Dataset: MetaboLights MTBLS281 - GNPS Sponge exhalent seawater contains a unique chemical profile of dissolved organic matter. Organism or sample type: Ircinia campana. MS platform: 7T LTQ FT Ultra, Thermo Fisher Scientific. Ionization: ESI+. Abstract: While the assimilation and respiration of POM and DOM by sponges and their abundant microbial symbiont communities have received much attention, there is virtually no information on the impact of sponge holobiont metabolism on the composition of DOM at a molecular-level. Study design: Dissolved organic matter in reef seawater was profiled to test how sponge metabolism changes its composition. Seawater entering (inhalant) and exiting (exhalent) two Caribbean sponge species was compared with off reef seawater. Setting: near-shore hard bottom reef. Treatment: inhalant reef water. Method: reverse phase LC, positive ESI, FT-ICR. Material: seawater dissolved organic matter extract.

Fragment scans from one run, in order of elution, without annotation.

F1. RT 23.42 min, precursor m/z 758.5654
Peak m/z | rel. int.
228.2047 | 0.25
269.2935 | 0.25
287.2026 | 0.12
378.0508 | 0.14
421.2500 | 0.10
427.3389 | 0.45
434.9167 | 0.04
448.3718 | 0.34
459.3026 | 0.74
494.8351 | 0.44
507.7500 | 0.08
527.3643 | 0.24
548.7767 | 0.24
574.0983 | 0.42
597.4163 | 0.25
602.3730 | 0.25
627.2437 | 0.32
637.3634 | 0.22
660.1118 | 0.63
660.6760 | 1.00
670.2211 | 0.14
676.5834 | 0.08
677.1965 | 0.65
678.2097 | 0.31
691.1933 | 0.20
712.8510 | 0.63
714.4447 | 0.45
718.9481 | 0.71
722.0815 | 0.33
722.8334 | 0.05
723.4226 | 0.52
739.7792 | 0.78
740.3135 | 0.47
741.1656 | 0.84

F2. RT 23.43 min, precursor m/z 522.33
Peak m/z | rel. int.
240.1203 | 0.06
242.2937 | 0.07
297.1562 | 0.09
317.1177 | 0.10
338.1399 | 0.06
349.9593 | 0.07
352.3960 | 0.09
358.4340 | 0.22
365.3487 | 0.12
368.1994 | 0.09
385.4509 | 0.07
418.3036 | 0.16
421.3614 | 0.23
427.6604 | 0.14
430.2941 | 0.05
431.3957 | 0.12
431.9693 | 0.05
434.2578 | 0.09
440.1179 | 0.07
441.2985 | 0.19
443.9394 | 0.05
449.2639 | 0.18
454.3232 | 0.15
462.4631 | 0.04
470.2381 | 0.36
476.1453 | 0.44
477.1869 | 0.15
478.1556 | 0.17
479.3356 | 0.35
481.5208 | 0.19
486.3182 | 0.16
486.9997 | 0.08
490.1089 | 0.05
493.3987 | 0.15
503.9799 | 1.00
505.0144 | 0.43

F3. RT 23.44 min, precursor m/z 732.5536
Peak m/z | rel. int.
354.1673 | 0.81
358.9430 | 0.19
383.2171 | 0.74
394.4234 | 0.47
395.2375 | 0.57
401.2917 | 0.13
476.5257 | 1.00
486.2028 | 0.13
494.1667 | 0.04
496.5833 | 0.08
505.3907 | 0.70
529.0535 | 0.42
570.0690 | 0.27
611.6157 | 0.15
617.1667 | 0.05
620.2560 | 0.27
664.3833 | 0.54
670.9426 | 0.16
673.6331 | 0.20
679.0900 | 0.58
694.2500 | 0.06
696.2500 | 0.06
698.0240 | 0.15
712.9452 | 0.87
714.0720 | 0.71
715.0000 | 0.07
723.4009 | 0.95

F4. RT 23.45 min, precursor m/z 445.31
Peak m/z | rel. int.
149.1698 | 0.04
183.1136 | 0.04
207.0156 | 0.05
248.2586 | 0.04
260.8140 | 0.05
267.2838 | 0.05
273.1483 | 0.04
290.2419 | 0.04
305.0316 | 0.04
313.3163 | 0.07
318.2222 | 0.08
325.0753 | 0.04
331.3201 | 0.06
333.2127 | 0.15
335.2376 | 0.06
345.2426 | 0.12
347.7859 | 0.08
349.3383 | 0.04
358.6971 | 0.05
365.0038 | 0.04
368.8125 | 0.05
371.1790 | 0.07
384.4531 | 0.04
387.2946 | 0.12
399.4846 | 0.07
400.1151 | 0.41
401.4036 | 0.18
403.3037 | 0.04
409.1096 | 0.18
413.2491 | 0.06
415.3789 | 0.05
416.0178 | 0.07
422.9619 | 0.08
426.4223 | 0.11
427.2426 | 1.00
428.2001 | 0.60

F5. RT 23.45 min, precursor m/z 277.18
Peak m/z | rel. int.
136.1073 | 0.02
165.1362 | 0.04
169.2059 | 0.06
171.1148 | 0.05
174.9538 | 0.04
184.0627 | 0.03
187.0463 | 0.02
189.2116 | 0.06
190.1591 | 0.08
195.0604 | 0.04
202.9388 | 0.03
205.1981 | 0.06
206.0405 | 0.04
207.2524 | 0.04
216.1394 | 0.04
217.1016 | 0.14
217.9915 | 0.06
219.2038 | 0.04
221.1401 | 0.10
231.1985 | 0.18
232.2200 | 0.05
233.0210 | 0.08
234.1790 | 0.08
235.0644 | 0.20
236.0998 | 0.08
245.2676 | 0.13
247.2435 | 0.06
249.1648 | 0.20
259.0745 | 1.00
260.1853 | 0.11
263.0805 | 0.02
268.2601 | 0.03

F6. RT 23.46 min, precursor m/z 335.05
Peak m/z | rel. int.
149.0816 | 0.03
163.1104 | 0.02
165.1625 | 0.02
171.0605 | 0.04
174.9213 | 0.03
176.0240 | 0.03
185.0304 | 0.08
188.1532 | 0.03
190.0783 | 0.03
196.9213 | 0.05
208.2593 | 0.03
223.1726 | 0.02
233.1197 | 0.05
236.2336 | 0.07
237.0685 | 0.03
241.2906 | 0.03
247.1990 | 0.04
253.2329 | 0.03
257.2486 | 0.05
266.0818 | 0.05
267.2326 | 0.02
271.1312 | 0.09
273.2036 | 0.03
275.0730 | 0.09
276.0841 | 0.05
277.0139 | 0.02
278.9313 | 0.11
288.6815 | 0.11
289.2245 | 0.09
290.3293 | 0.10
292.2968 | 0.03
299.2098 | 0.07
303.1537 | 0.02
307.0257 | 0.70
316.2566 | 0.19
317.0341 | 1.00

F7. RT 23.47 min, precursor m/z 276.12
Peak m/z | rel. int.
120.1181 | 0.04
133.0707 | 0.09
134.0078 | 0.05
144.0552 | 0.13
153.1910 | 0.07
161.1737 | 0.07
176.1566 | 0.08
180.1470 | 0.07
185.8228 | 0.07
188.0151 | 0.10
189.1386 | 0.07
190.0212 | 0.07
192.0716 | 0.08
198.0880 | 0.09
201.0676 | 0.14
202.0910 | 0.06
205.0610 | 0.12
206.2480 | 0.10
214.8174 | 0.05
216.2528 | 0.12
218.2086 | 0.14
220.9583 | 0.12
228.1341 | 0.06
230.1563 | 0.31
230.9150 | 0.15
232.1731 | 0.24
233.2753 | 0.17
234.0917 | 0.25
240.0222 | 0.14
244.1572 | 0.12
245.2198 | 0.15
248.2379 | 0.50
249.0154 | 0.14
257.2453 | 0.12
258.2234 | 1.00
259.0020 | 0.25

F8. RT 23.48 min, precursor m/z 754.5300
Peak m/z | rel. int.
280.2504 | 0.08
298.0717 | 0.15
326.2183 | 0.14
411.3615 | 0.15
419.2755 | 0.08
447.3025 | 0.04
483.2888 | 0.04
491.1169 | 0.07
559.2225 | 0.04
566.5048 | 0.07
570.1687 | 0.22
571.4677 | 0.27
616.1315 | 0.05
619.1341 | 0.04
626.2432 | 0.08
632.3755 | 0.04
672.3970 | 0.20
674.6300 | 0.18
693.5599 | 0.17
695.2766 | 1.00
696.9068 | 0.16
710.4067 | 0.06
711.3690 | 0.08
719.4053 | 0.07
722.5873 | 0.06
726.3723 | 0.05
735.8008 | 0.03
736.6329 | 0.30

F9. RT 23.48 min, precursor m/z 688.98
Peak m/z | rel. int.
255.2040 | 0.14
260.1981 | 0.08
364.9936 | 0.26
370.1558 | 0.24
375.4521 | 0.18
383.1631 | 0.19
402.9085 | 0.23
454.3671 | 0.19
504.3879 | 0.22
525.4119 | 0.14
526.5401 | 0.12
540.1904 | 0.56
542.0759 | 0.15
544.5720 | 0.29
556.2822 | 0.15
561.2668 | 0.23
562.9669 | 0.56
564.0786 | 0.28
569.1120 | 0.11
589.2191 | 0.47
592.3653 | 0.17
606.3336 | 0.18
607.1996 | 0.11
608.1521 | 0.15
624.2842 | 0.14
626.1984 | 0.09
629.5755 | 0.42
638.4822 | 0.38
643.1550 | 0.17
646.7046 | 0.12
658.3771 | 0.13
660.2793 | 0.19
670.1804 | 0.48
670.6999 | 0.11
671.2736 | 1.00
679.8342 | 0.58

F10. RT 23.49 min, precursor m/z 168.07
Peak m/z | rel. int.
83.9925 | 0.04
97.0993 | 0.04
97.9095 | 0.11
109.0951 | 0.06
118.0673 | 0.02
122.1267 | 0.03
123.0427 | 0.04
124.0475 | 0.25
125.0788 | 0.08
125.9660 | 1.00
127.0952 | 0.05
136.0456 | 0.03
138.0869 | 0.38
140.0275 | 0.20
149.9651 | 0.36

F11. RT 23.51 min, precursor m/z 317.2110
Peak m/z | rel. int.
159.0401 | 0.02
173.1550 | 0.06
189.1496 | 0.02
193.0135 | 0.02
201.1405 | 0.04
203.0866 | 0.03
205.1294 | 0.02
209.2315 | 0.02
211.2078 | 0.02
215.1132 | 0.06
219.1602 | 0.04
225.1054 | 0.02
229.0927 | 0.06
239.0825 | 0.06
243.1190 | 0.04
247.1642 | 0.03
255.1662 | 0.03
257.1538 | 0.21
271.2317 | 0.16
273.1445 | 0.04
275.0837 | 0.13
281.1841 | 0.14
289.1349 | 0.08
299.0998 | 1.00
317.2064 | 0.10

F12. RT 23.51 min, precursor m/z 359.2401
Peak m/z | rel. int.
138.9747 | 0.04
165.1712 | 0.03
175.0902 | 0.04
179.0568 | 0.04
180.0070 | 0.04
187.2343 | 0.09
203.2496 | 0.05
231.1043 | 0.04
232.0126 | 0.06
253.2934 | 0.09
254.0100 | 0.04
257.0630 | 0.04
264.0045 | 0.04
265.1872 | 0.05
274.1548 | 0.14
277.3292 | 0.04
278.2776 | 0.12
286.0810 | 0.04
295.3246 | 0.08
296.9250 | 0.03
299.0769 | 0.04
301.1272 | 0.04
304.1674 | 0.07
313.3083 | 0.10
315.2989 | 0.04
316.3229 | 0.06
318.1860 | 0.03
323.0707 | 0.12
324.2563 | 0.07
328.2466 | 0.08
330.3768 | 0.08
330.8909 | 0.07
340.2367 | 0.14
341.1775 | 1.00
342.2090 | 0.27
351.3058 | 0.07

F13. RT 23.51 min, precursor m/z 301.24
Peak m/z | rel. int.
179.0589 | 0.02
209.2276 | 0.03
240.9916 | 0.03
245.1633 | 0.05
255.2498 | 0.05
256.1156 | 0.03
259.2280 | 0.03
265.2766 | 0.04
269.1671 | 0.03
272.1441 | 0.02
273.1042 | 0.04
274.1844 | 0.03
283.1053 | 1.00
283.7958 | 0.11

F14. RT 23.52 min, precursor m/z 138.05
Peak m/z | rel. int.
68.9928 | 0.03
79.0397 | 0.03
94.9892 | 0.06
96.0510 | 1.00
96.8637 | 0.53
108.8890 | 0.09
110.0285 | 0.57
111.1374 | 0.03
117.1179 | 0.11
120.0089 | 0.65
120.9385 | 0.29

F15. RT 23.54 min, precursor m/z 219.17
Peak m/z | rel. int.
83.1101 | 0.04
107.0911 | 0.04
109.0489 | 0.04
111.0827 | 0.04
120.8867 | 0.11
133.1553 | 0.07
135.0391 | 0.17
137.1065 | 0.04
145.0700 | 0.09
146.0164 | 0.03
147.0655 | 0.11
149.0763 | 0.20
149.9946 | 0.03
157.2062 | 0.04
159.1568 | 0.22
160.1327 | 0.03
160.9561 | 0.12
163.0640 | 0.28
165.1596 | 0.02
169.0415 | 0.04
173.0218 | 0.04
174.0421 | 0.03
176.1279 | 0.16
177.0444 | 0.55
178.0178 | 0.10
179.1754 | 0.02
189.0742 | 0.09
190.0214 | 0.03
191.0883 | 0.12
192.1022 | 0.03
198.0256 | 0.04
199.7741 | 0.03
201.1038 | 0.58
202.2324 | 0.10
203.0886 | 1.00
204.2080 | 0.09

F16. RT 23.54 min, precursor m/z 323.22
Peak m/z | rel. int.
128.0175 | 0.02
141.0978 | 0.02
169.1409 | 0.03
191.2346 | 0.02
208.2588 | 0.02
221.0626 | 0.04
233.2278 | 0.04
234.2441 | 0.04
241.1881 | 0.03
242.2318 | 0.04
245.3047 | 0.04
251.1247 | 0.03
252.0475 | 0.03
261.1716 | 0.03
263.0439 | 0.06
266.9693 | 0.10
268.1714 | 0.15
273.1287 | 0.06
276.9354 | 0.09
278.0588 | 0.06
279.1190 | 0.13
280.1205 | 0.05
281.0880 | 0.02
283.0959 | 0.02
287.2176 | 0.08
291.1953 | 0.03
293.0740 | 0.05
295.2459 | 0.06
296.2376 | 0.05
305.0615 | 1.00
306.1683 | 0.14

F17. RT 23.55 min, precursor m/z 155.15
Peak m/z | rel. int.
72.9704 | 1.00
84.0032 | 0.04
109.0844 | 0.08
109.9398 | 0.08
112.9466 | 0.06
113.8857 | 0.25
123.0763 | 0.05
124.9162 | 0.02
125.9787 | 0.02
126.8730 | 0.13
136.9496 | 0.28
138.0139 | 0.03

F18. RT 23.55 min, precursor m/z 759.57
Peak m/z | rel. int.
281.3333 | 0.03
390.2967 | 0.07
413.0311 | 0.39
421.3739 | 0.56
435.1732 | 0.16
508.1543 | 0.27
598.2189 | 0.06
599.2082 | 0.06
640.4201 | 0.26
642.5589 | 0.19
695.9443 | 0.15
696.5834 | 0.05
699.2681 | 0.53
712.4053 | 0.20
713.2996 | 0.06
716.2886 | 0.39
731.0000 | 0.14
740.4411 | 0.45
741.5488 | 1.00

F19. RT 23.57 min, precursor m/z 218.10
Peak m/z | rel. int.
77.0028 | 0.04
90.0008 | 0.05
91.1178 | 0.03
118.0334 | 0.02
120.8611 | 0.02
125.8570 | 0.31
128.1124 | 0.02
134.9434 | 0.06
138.0525 | 0.05
146.0237 | 0.03
148.1464 | 0.11
150.1105 | 0.03
152.0804 | 0.04
154.0773 | 0.09
157.9533 | 0.09
161.1587 | 0.04
162.0806 | 0.02
168.0741 | 1.00
171.9854 | 0.05
173.0450 | 0.02
175.0767 | 0.19
176.1914 | 0.38
177.1583 | 0.04
183.1130 | 0.03
185.1111 | 0.02
186.0221 | 0.35
190.1097 | 0.26
191.1017 | 0.15
200.0588 | 0.91
201.2147 | 0.23
202.2552 | 0.05
203.0675 | 0.03

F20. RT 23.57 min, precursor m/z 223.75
Peak m/z | rel. int.
93.0112 | 0.08
107.9526 | 0.03
110.9959 | 0.04
121.0199 | 0.04
122.9115 | 0.02
135.1227 | 0.02
136.0681 | 0.06
139.0758 | 0.03
142.1317 | 0.03
143.0993 | 0.03
149.1478 | 0.06
150.0590 | 0.06
151.1223 | 0.04
161.9790 | 0.05
163.0321 | 0.30
164.0834 | 0.15
165.0703 | 0.29
167.0271 | 0.05
177.0763 | 0.46
178.1441 | 0.18
179.0389 | 0.10
180.8946 | 0.20
182.1362 | 0.24
183.0150 | 0.39
188.0183 | 0.04
192.1300 | 0.11
194.0884 | 0.06
195.0525 | 0.23
196.0092 | 0.13
196.9754 | 0.02
205.0622 | 1.00
206.1491 | 0.63
207.0410 | 0.15
208.2008 | 0.04
208.9958 | 0.07

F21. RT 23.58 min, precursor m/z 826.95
Peak m/z | rel. int.
376.7599 | 0.59
419.0375 | 0.18
466.1750 | 0.57
525.6667 | 0.06
554.5828 | 1.00
618.9064 | 0.52
658.5783 | 0.65
709.1423 | 0.50
761.9911 | 0.36
765.4756 | 0.41
772.4167 | 0.04
781.2780 | 0.29
783.0363 | 0.32
791.1978 | 0.27
795.0460 | 0.19
808.4789 | 0.91
809.2765 | 0.16

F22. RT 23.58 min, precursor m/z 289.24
Peak m/z | rel. int.
129.1305 | 0.03
148.0100 | 0.03
153.1158 | 0.02
177.0980 | 0.03
178.1766 | 0.02
187.1132 | 0.03
188.8240 | 0.02
191.1008 | 0.03
197.8938 | 0.02
201.0653 | 0.06
212.2432 | 0.04
213.0495 | 0.04
215.1855 | 0.06
217.2319 | 0.03
217.9766 | 0.04
220.8326 | 0.02
228.2217 | 0.03
229.0233 | 0.11
231.0333 | 0.03
233.0156 | 0.02
235.0137 | 0.02
243.1830 | 0.10
244.0976 | 0.05
245.1471 | 0.09
246.0876 | 0.02
247.1376 | 0.07
253.2744 | 0.05
256.9707 | 0.07
261.1073 | 0.16
262.1084 | 0.07
271.1656 | 1.00
272.1789 | 0.19
274.0995 | 0.04

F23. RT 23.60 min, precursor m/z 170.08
Peak m/z | rel. int.
69.0821 | 0.03
82.0510 | 0.06
83.9477 | 0.03
110.0017 | 0.26
111.9952 | 0.04
124.0602 | 0.14
126.0775 | 0.05
128.1322 | 0.48
129.0573 | 0.11
137.8639 | 0.03
140.0885 | 0.11
142.0807 | 0.16
152.0616 | 1.00
152.9795 | 0.05
155.0943 | 0.04

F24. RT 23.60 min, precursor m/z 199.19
Peak m/z | rel. int.
59.0729 | 0.04
67.0545 | 0.05
68.9763 | 0.04
70.0430 | 0.08
71.0751 | 0.04
80.9608 | 0.12
81.8898 | 0.07
84.0504 | 0.09
85.9121 | 0.06
86.9692 | 0.06
93.0880 | 0.05
94.0612 | 0.07
95.0067 | 0.05
98.0103 | 0.07
98.9878 | 0.05
99.9699 | 0.10
102.0309 | 0.03
107.0028 | 0.05
108.0382 | 0.19
111.9810 | 0.10
114.0776 | 0.06
136.0980 | 0.06
139.0639 | 0.12
140.0261 | 0.07
141.9250 | 0.10
143.1844 | 0.10
153.0225 | 0.06
154.1996 | 0.06
156.9982 | 0.16
158.0295 | 0.09
162.9912 | 0.12
171.0644 | 0.07
172.0458 | 0.12
181.0116 | 1.00
181.9678 | 0.19
184.0089 | 0.11

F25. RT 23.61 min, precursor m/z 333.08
Peak m/z | rel. int.
123.0320 | 0.02
144.9917 | 0.02
148.9799 | 0.03
163.0672 | 0.03
164.0326 | 0.06
165.0641 | 0.02
170.9734 | 0.03
185.1913 | 0.04
188.9606 | 0.02
203.1574 | 0.03
205.1938 | 0.06
206.1591 | 0.07
213.9658 | 0.03
220.2294 | 0.03
223.8326 | 0.02
231.0709 | 0.03
234.1763 | 0.02
250.1298 | 0.03
258.3126 | 0.04
261.2033 | 0.02
270.9738 | 0.15
273.0999 | 0.04
274.0101 | 0.03
276.2471 | 0.05
287.0745 | 0.30
288.1823 | 0.11
297.0988 | 0.10
301.0057 | 0.06
302.9803 | 0.03
304.0583 | 0.02
305.1977 | 0.15
314.1274 | 0.15
315.1310 | 1.00
316.1149 | 0.04
323.7988 | 0.03

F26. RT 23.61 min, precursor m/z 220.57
Peak m/z | rel. int.
79.9462 | 0.02
95.8625 | 0.03
109.0840 | 0.05
121.0256 | 0.03
122.0639 | 0.07
135.9813 | 0.06
136.9841 | 0.02
139.0615 | 0.07
149.1446 | 0.05
151.1550 | 0.05
151.9170 | 0.04
152.9899 | 0.07
153.9887 | 0.03
159.1207 | 0.03
160.1221 | 0.03
161.1031 | 0.11
162.0710 | 0.07
163.0103 | 0.10
164.1481 | 0.08
174.1106 | 0.25
175.0863 | 0.15
176.1548 | 0.13
177.0483 | 0.09
178.0738 | 0.36
178.9745 | 0.15
180.1158 | 0.04
183.9824 | 0.05
189.0902 | 0.07
190.1168 | 0.07
192.0688 | 0.16
193.0468 | 0.05
202.0633 | 0.69
203.0695 | 1.00
204.1452 | 0.39
205.2464 | 0.16
206.1169 | 0.06

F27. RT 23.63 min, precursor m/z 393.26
Peak m/z | rel. int.
149.0508 | 0.05
165.0475 | 0.03
203.0590 | 0.04
203.9926 | 0.04
219.1078 | 0.06
221.1556 | 0.46
235.1019 | 0.02
237.0266 | 0.05
247.1709 | 0.03
249.1705 | 0.09
251.0523 | 0.04
261.2910 | 0.03
265.1249 | 1.00
266.2210 | 0.04
281.3079 | 0.03
283.0567 | 0.06
289.1715 | 0.04
292.1566 | 0.05
295.0715 | 0.03
303.2290 | 0.03
305.2117 | 0.04
306.2505 | 0.03
309.2477 | 0.08
321.3477 | 0.05
323.1938 | 0.03
325.2179 | 0.07
333.1513 | 0.05
335.1151 | 0.05
338.1446 | 0.03
339.3040 | 0.04
347.1566 | 0.55
357.1486 | 0.10
361.0684 | 0.08
365.0309 | 0.04
375.1244 | 0.77
383.3456 | 0.03

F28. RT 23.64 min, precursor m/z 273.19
Peak m/z | rel. int.
113.9950 | 0.07
133.0678 | 0.05
135.0854 | 0.29
145.0320 | 0.04
153.0464 | 0.06
160.9873 | 0.04
165.0975 | 0.07
171.1583 | 0.09
173.1531 | 0.05
175.0768 | 0.06
176.2128 | 0.05
177.0558 | 0.04
187.1803 | 0.10
188.0651 | 0.04
191.1723 | 0.06
198.8294 | 0.08
201.2504 | 0.07
212.8788 | 0.16
214.0804 | 0.09
215.0959 | 0.20
218.0764 | 0.12
219.1490 | 0.06
226.1035 | 0.06
227.2852 | 0.06
228.1850 | 0.22
229.1682 | 0.04
230.0237 | 0.07
231.1134 | 0.15
237.2324 | 0.08
241.0950 | 0.04
243.2752 | 0.06
245.0684 | 0.25
246.1621 | 0.04
254.2409 | 0.05
255.1706 | 1.00
255.9674 | 0.17

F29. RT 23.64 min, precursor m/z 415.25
Peak m/z | rel. int.
193.1790 | 0.04
200.2432 | 0.03
205.0622 | 0.03
211.0485 | 0.02
221.1156 | 0.03
226.9640 | 0.02
240.2330 | 0.02
245.2319 | 0.03
250.9166 | 0.03
261.1591 | 0.04
270.1305 | 0.02
279.0918 | 0.03
282.2557 | 0.04
287.3298 | 0.04
313.3366 | 0.03
329.3267 | 0.06
331.2389 | 0.03
333.2130 | 0.02
351.3308 | 0.04
353.3351 | 0.15
354.8991 | 0.11
361.2020 | 0.02
368.7029 | 0.02
369.3932 | 0.04
370.1756 | 0.06
371.0758 | 0.18
372.9410 | 0.09
379.2785 | 0.14
383.3306 | 0.06
397.1925 | 1.00
398.0417 | 0.22

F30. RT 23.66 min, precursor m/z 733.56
Peak m/z | rel. int.
322.8134 | 0.38
344.8023 | 0.43
449.9441 | 0.09
503.3073 | 0.23
614.2048 | 0.10
617.3325 | 0.25
623.0690 | 0.49
632.5000 | 0.05
633.3334 | 0.07
661.3513 | 0.28
673.4194 | 0.42
675.1485 | 0.35
689.2492 | 0.72
692.6987 | 0.09
697.2565 | 0.45
715.3199 | 1.00

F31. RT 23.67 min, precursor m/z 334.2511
Peak m/z | rel. int.
232.1655 | 0.02
233.0744 | 0.02
261.0229 | 0.02
263.2549 | 0.02
273.8247 | 0.02
275.2061 | 0.03
280.1302 | 1.00
288.2942 | 0.05
289.2012 | 0.04
290.2141 | 0.03
292.1864 | 0.04
298.3162 | 0.17
299.1972 | 0.02
306.1997 | 0.04
307.0083 | 0.02
316.0728 | 0.65
317.1679 | 0.04

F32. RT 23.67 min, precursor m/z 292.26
Peak m/z | rel. int.
138.1419 | 0.03
202.0188 | 0.04
212.9644 | 0.03
218.0980 | 0.03
219.1482 | 1.00
220.1338 | 0.02
229.0231 | 0.02
231.1530 | 0.03
232.0743 | 0.08
234.2982 | 0.02
246.2421 | 0.05
247.0767 | 0.05
248.2436 | 0.06
249.0253 | 0.03
249.9261 | 0.02
251.2458 | 0.02
264.0695 | 0.07
274.0542 | 0.28
275.0354 | 0.12

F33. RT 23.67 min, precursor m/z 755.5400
Peak m/z | rel. int.
304.6667 | 0.04
352.3333 | 0.03
411.2914 | 0.10
477.2784 | 0.10
522.8657 | 0.05
539.9574 | 0.07
556.9014 | 0.18
565.1482 | 0.23
572.3452 | 0.14
572.9087 | 0.17
626.9480 | 0.06
636.1401 | 0.14
642.7023 | 0.06
656.0872 | 0.20
657.1381 | 0.12
693.3938 | 0.21
694.2806 | 0.07
695.0866 | 0.20
696.3318 | 1.00
712.0000 | 0.03
715.1991 | 0.11
718.4750 | 0.18
719.5187 | 0.37
736.8748 | 0.12
737.6073 | 0.07
738.2932 | 0.58

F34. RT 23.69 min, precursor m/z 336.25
Peak m/z | rel. int.
150.0174 | 0.03
170.1205 | 0.04
173.1374 | 0.03
182.0120 | 0.02
206.0529 | 0.03
207.1757 | 0.03
232.2516 | 0.02
236.1326 | 0.03
240.0366 | 0.04
250.0623 | 0.03
254.1649 | 0.02
264.2160 | 0.05
276.2267 | 0.14
280.1660 | 0.90
282.2893 | 0.10
290.0224 | 0.12
291.0941 | 0.06
292.1664 | 0.10
292.9636 | 0.03
294.1629 | 0.08
298.2718 | 0.03
300.0146 | 0.06
308.2535 | 0.12
318.1252 | 1.00
319.3432 | 0.03

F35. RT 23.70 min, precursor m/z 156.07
Peak m/z | rel. int.
60.0563 | 0.02
72.9506 | 0.21
74.0254 | 0.10
84.0727 | 0.04
95.9009 | 0.15
97.0159 | 0.04
110.0215 | 0.38
110.9855 | 0.05
112.1394 | 0.02
113.9319 | 0.82
114.9097 | 0.03
128.1120 | 0.19
138.0016 | 1.00
138.9502 | 0.05

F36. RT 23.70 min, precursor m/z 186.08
Peak m/z | rel. int.
71.0444 | 0.02
84.8786 | 0.03
113.9745 | 0.02
124.0510 | 0.03
126.0330 | 0.20
130.0774 | 0.07
138.0467 | 0.09
140.1263 | 0.07
144.0127 | 0.24
144.8734 | 0.02
168.0954 | 1.00
174.1236 | 0.04
181.0016 | 0.03

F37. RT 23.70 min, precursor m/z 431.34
Peak m/z | rel. int.
222.8049 | 0.04
235.1561 | 0.04
239.1202 | 0.05
243.1698 | 0.03
267.0533 | 0.02
285.1032 | 0.05
299.1409 | 0.04
303.2246 | 0.06
344.7939 | 0.02
368.4025 | 0.03
369.0954 | 0.05
371.2998 | 0.05
373.2437 | 0.07
375.2402 | 0.03
381.2646 | 0.03
385.0028 | 0.04
386.3219 | 0.03
387.0956 | 0.07
387.7216 | 0.03
395.1675 | 0.13
395.7325 | 0.03
396.2619 | 0.02
401.0640 | 0.03
403.3693 | 0.02
404.2322 | 0.05
413.0703 | 1.00
414.2849 | 0.16

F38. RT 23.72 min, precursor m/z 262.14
Peak m/z | rel. int.
136.0366 | 0.05
146.0309 | 0.08
168.1599 | 0.04
174.2086 | 0.05
179.9952 | 0.03
181.9018 | 0.03
185.1457 | 0.03
187.0412 | 0.04
188.0390 | 0.08
188.9977 | 0.06
190.1154 | 0.06
191.1430 | 0.09
192.1735 | 0.08
202.0360 | 0.31
203.1289 | 0.12
204.1337 | 0.06
205.2507 | 0.04
206.0453 | 1.00
206.8288 | 0.05
213.9708 | 0.03
216.1158 | 0.12
217.2202 | 0.03
218.1458 | 0.09
219.1903 | 0.07
220.1185 | 0.24
226.1609 | 0.13
230.0594 | 0.05
231.0346 | 0.04
232.2944 | 0.05
234.2415 | 0.04
243.2570 | 0.03
244.1145 | 1.00
245.3038 | 0.03
247.1148 | 0.70
248.0864 | 0.08
253.1335 | 0.07

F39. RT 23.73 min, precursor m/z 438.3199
Peak m/z | rel. int.
161.1761 | 0.07
227.2213 | 0.09
260.1436 | 0.07
281.2149 | 0.05
293.2279 | 0.10
301.2193 | 0.06
312.1461 | 0.10
316.2148 | 0.06
318.2325 | 0.06
325.1800 | 0.05
334.3956 | 0.05
350.4301 | 0.08
351.3003 | 0.09
358.4232 | 0.11
360.2109 | 0.10
361.1142 | 0.04
362.9248 | 0.05
364.3778 | 0.08
370.8835 | 0.08
375.9944 | 0.12
378.2032 | 0.30
380.1452 | 0.05
391.1789 | 0.06
392.0138 | 0.08
393.1435 | 0.18
394.2030 | 0.23
395.2997 | 0.15
396.3643 | 0.05
401.8682 | 0.09
403.2247 | 0.08
410.1244 | 0.14
411.1877 | 0.14
419.5083 | 0.14
420.1672 | 1.00
421.1079 | 0.75
438.3259 | 0.18

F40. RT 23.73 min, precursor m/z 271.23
Peak m/z | rel. int.
133.1731 | 0.04
144.9536 | 0.03
151.1937 | 0.05
152.0991 | 0.03
155.1194 | 0.05
170.1498 | 0.06
170.9762 | 0.02
172.9715 | 0.05
175.0087 | 0.07
184.9274 | 0.05
186.1096 | 0.02
187.1729 | 0.03
189.0611 | 0.14
194.9402 | 0.04
197.1097 | 0.10
200.0389 | 0.03
201.0865 | 0.07
203.2424 | 0.04
211.2487 | 0.12
213.2649 | 0.07
214.1200 | 0.09
214.9991 | 0.11
216.0395 | 0.02
226.1990 | 0.12
227.1474 | 0.12
228.1797 | 0.06
229.2393 | 0.07
230.1747 | 0.06
235.1836 | 0.11
238.9640 | 0.19
241.1387 | 0.08
243.2532 | 0.40
244.1523 | 0.11
252.9907 | 1.00
254.1358 | 0.43
255.9067 | 0.16
